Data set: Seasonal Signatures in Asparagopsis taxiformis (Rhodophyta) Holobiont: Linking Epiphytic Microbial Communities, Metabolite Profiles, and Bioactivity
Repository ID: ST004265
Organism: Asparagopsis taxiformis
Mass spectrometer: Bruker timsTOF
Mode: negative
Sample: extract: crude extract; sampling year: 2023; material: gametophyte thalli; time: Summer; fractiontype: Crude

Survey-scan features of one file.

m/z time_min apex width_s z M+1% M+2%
583.5137 8.37 1.6e3 6 - - -
495.3167 8.39 2.4e3 5 - - -
443.1422 8.39 2.1e3 40 - - -
499.7887 8.41 1.6e3 12 - - -
440.8170 8.43 2.9e3 5 - - -
871.4888 8.47 1.8e3 9 - - -
571.5137 8.52 2.1e3 5 - - -
343.2680 8.52 1.9e3 65 - - -
589.3596 8.56 3.3e3 5 - - -
635.3656 8.56 2.1e3 5 - - -
626.9615 8.56 1.7e3 6 - - -
662.9394 8.56 1.3e3 5 - - -
429.2479 8.62 2.1e3 69 - - -
585.8624 8.64 2.1e3 11 - - -
860.8075 8.64 1.9e3 13 - - -
144.9650 8.64 1.5e3 61 - - -
732.8957 8.66 2.4e3 17 - - -
242.7904 8.68 1.7e3 17 - - -
800.8978 8.70 2.4e3 18 - - -
892.8337 8.70 2.2e3 15 - - -
871.4894 8.70 2.2e3 17 - - -
802.8960 8.70 1.9e3 8 - - -
431.3176 8.70 1.4e3 5 - - -
764.9215 8.72 3.0e3 12 - - -
513.8042 8.74 2.1e3 12 - - -
549.3832 8.76 2.6e3 5 - - -
813.5739 8.85 2.2e3 69 1 71 -
414.3232 8.85 1.6e3 6 - - -
368.3178 8.85 1.6e3 7 - - -
272.2321 8.85 1.5e3 40 - - -
467.2326 8.88 3.3e3 64 - - -
677.3679 8.88 3.1e3 6 - - -
487.1924 8.92 1.8e3 82 - - -
599.8780 8.92 1.8e3 10 - - -
715.4288 8.95 3.4e3 9 1 42 -
655.4072 8.95 2.1e3 8 - - -
439.1723 8.97 3.1e3 7 - - -
255.6888 8.99 3.2e3 6 - - -
621.4055 8.99 2.8e3 7 - - -
373.2031 8.99 2.5e3 6 - - -
355.3228 8.99 1.4e3 7 - - -
761.4515 9.01 3.2e3 8 - - -
527.8204 9.01 2.3e3 14 - - -
576.4320 9.06 3.0e3 7 - - -
170.8452 9.06 1.3e3 23 - - -
811.4677 9.08 3.2e3 7 - - -
923.3070 9.08 1.4e3 6 - - -
188.9061 9.14 2.6e3 12 - - -
983.4060 9.17 3.4e3 7 - - -
689.3686 9.17 3.2e3 7 - - -
353.3066 9.17 2.0e3 15 - - -
357.0729 9.17 1.5e3 7 - - -
367.1630 9.17 1.3e3 24 - - -
469.2877 9.20 2.7e3 53 - - -
869.5115 9.20 2.6e3 9 - - -
126.9218 9.23 1.7e3 21 - - -
489.1904 9.25 1.9e3 79 - - -
446.2425 9.28 2.8e3 56 - - -
541.8359 9.28 2.5e3 11 - - -
682.3344 9.28 1.6e3 43 - - -
476.2765 9.31 3.0e3 25 - - -
496.2828 9.31 2.4e3 22 - - -
441.2635 9.31 1.8e3 31 - - -
456.2720 9.31 1.2e3 18 - - -
640.3040 9.35 3.4e3 22 - - -
588.3423 9.35 1.7e3 39 - - -
236.1060 9.35 1.5e3 93 - - -
556.3024 9.35 1.4e3 18 - - -
124.9246 9.38 1.9e3 18 - - -
627.5221 9.38 1.3e3 17 - - -
186.9267 9.41 2.6e3 22 - - -
391.0213 9.41 1.6e3 9 - - -
668.3191 9.44 2.3e3 46 - - -
136.8920 9.47 1.9e3 64 - - -
118.9184 9.50 2.8e3 63 - - -
632.4578 9.50 2.6e3 7 - - -
555.8513 9.53 2.5e3 15 - - -
603.4323 9.56 3.4e3 9 - - -
282.2812 9.59 2.5e3 13 - - -
833.6784 9.62 1.4e3 14 - - -
927.3457 9.65 3.3e3 11 - - -
411.1703 9.65 2.2e3 161 - - -
717.4729 9.65 1.4e3 14 - - -
720.2955 9.68 3.4e3 13 - - -
328.2867 9.68 1.9e3 7 - - -
625.5608 9.75 3.3e3 9 - - -
1004.3893 9.75 2.0e3 7 - - -
627.5206 9.75 1.3e3 7 - - -
705.4726 9.77 1.9e3 11 - - -
369.3017 9.80 3.5e3 11 - - -
743.4871 9.80 3.5e3 7 - - -
287.2233 9.80 1.2e3 9 - - -
929.3588 9.83 3.1e3 13 - - -
931.3615 9.83 1.8e3 7 - - -
704.5715 9.83 1.3e3 13 - - -
569.8670 9.86 2.7e3 16 - - -
481.3034 9.86 1.9e3 122 - - -
473.2835 9.89 2.4e3 35 - - -
612.2732 9.92 3.2e3 9 - - -
665.5102 9.92 1.7e3 14 - - -
100.9338 9.92 1.3e3 24 - - -
488.2576 9.96 2.7e3 9 - - -
536.2955 9.96 2.0e3 14 - - -
715.5017 9.96 2.0e3 9 - - -
466.3422 9.99 2.9e3 9 - - -
759.5272 9.99 2.1e3 7 - - -
305.0039 9.99 2.1e3 11 - - -
345.0160 9.99 1.8e3 12 - - -
630.4780 10.01 3.4e3 9 - - -
511.2607 10.04 1.3e3 31 - - -
456.2706 10.04 1.0e3 9 - - -
221.1552 10.07 1.5e3 123 - - -
881.3615 10.13 3.2e3 7 - - -
626.2716 10.13 2.8e3 10 - - -
686.5041 10.13 2.5e3 7 - - -
455.2720 10.13 1.2e3 17 - - -
767.5329 10.15 3.1e3 12 - - -
408.8252 10.15 2.9e3 7 - - -
239.0614 10.15 2.6e3 7 - - -
285.1271 10.15 1.6e3 21 - - -
381.3748 10.18 3.4e3 26 - - -
807.5292 10.18 2.8e3 8 - - -
555.2678 10.18 2.7e3 123 - - -
583.8823 10.21 2.5e3 15 - - -
595.3837 10.24 1.7e3 42 - - -
406.2889 10.24 1.7e3 72 - - -
328.2867 10.27 3.1e3 7 - - -
335.2961 10.27 3.0e3 7 - - -
827.5562 10.27 2.9e3 12 - - -
126.9221 10.27 2.1e3 57 - - -
673.2985 10.27 1.5e3 9 - - -
365.2657 10.30 2.9e3 49 - - -
282.2812 10.30 1.7e3 12 - - -
351.2037 10.33 3.4e3 126 - - -
977.6432 10.33 2.7e3 16 1 53 -
963.6267 10.33 2.6e3 16 1 53 -
953.5975 10.33 1.3e3 9 - - -
697.4087 10.36 2.4e3 17 - - -
813.5739 10.36 1.9e3 44 - - -
733.5037 10.39 2.9e3 19 1 55 -
631.4621 10.39 2.2e3 10 - - -
378.2965 10.39 1.1e3 21 - - -
679.2767 10.42 2.6e3 71 - - -
264.8201 10.42 1.4e3 23 - - -
367.2626 10.42 1.3e3 12 - - -
815.5449 10.47 3.3e3 21 1 50 51
616.4632 10.47 2.0e3 9 - - -
779.4969 10.51 3.4e3 10 - - -
496.2827 10.51 2.6e3 14 - - -
476.2765 10.51 2.5e3 14 - - -
769.4917 10.51 2.4e3 16 - - -
405.0376 10.51 2.0e3 11 - - -
718.6035 10.51 1.1e3 14 - - -
931.4568 10.54 2.7e3 9 - - -
927.4705 10.54 2.3e3 12 - - -
680.3193 10.54 1.4e3 12 - - -
556.3076 10.54 1.4e3 25 - - -
759.5197 10.57 3.3e3 16 - - -
556.2691 10.57 1.1e3 10 - - -
851.5523 10.59 2.1e3 24 - - -
597.8982 10.59 1.6e3 14 - - -
873.5770 10.62 3.2e3 14 - - -
837.5383 10.62 2.5e3 25 1 56 -
474.3309 10.62 1.9e3 40 - - -
262.8212 10.62 1.4e3 14 - - -
403.3256 10.65 3.3e3 88 - - -
418.3443 10.65 1.8e3 42 - - -
537.3938 10.65 1.7e3 46 - - -
615.3622 10.65 1.6e3 16 - - -
710.2655 10.68 2.2e3 7 - - -
849.5761 10.68 1.6e3 9 - - -
421.1498 10.68 1.5e3 20 - - -
561.4414 10.71 2.7e3 57 - - -
196.9109 10.71 2.5e3 86 - - -
977.3701 10.71 2.1e3 11 - - -
764.5798 10.71 1.2e3 24 - - -
726.2614 10.74 2.4e3 8 - - -
691.2879 10.74 2.1e3 35 - - -
807.5236 10.74 2.0e3 51 - - -
750.3058 10.74 1.5e3 14 - - -
656.3094 10.77 2.6e3 13 - - -
124.9245 10.77 2.6e3 35 - - -
459.3265 10.77 1.6e3 11 - - -
531.3739 10.77 1.6e3 34 - - -
833.6790 10.80 3.1e3 74 - - -
607.4588 10.80 2.6e3 22 - - -
170.8452 10.80 2.4e3 62 - - -
365.2193 10.80 1.4e3 58 - - -
196.8432 10.84 2.1e3 36 - - -
187.8772 10.84 1.7e3 42 - - -
124.9918 10.84 1.3e3 11 - - -
819.3134 10.87 2.3e3 26 - - -
777.5261 10.87 1.7e3 9 - - -
591.4317 10.87 1.7e3 27 - - -
491.3232 10.87 1.4e3 13 - - -
828.5385 10.90 1.8e3 9 - - -
665.5368 10.90 1.8e3 34 - - -
779.5177 10.90 1.6e3 21 - - -
669.6057 10.90 1.5e3 20 - - -
171.1395 10.90 1.4e3 40 - - -
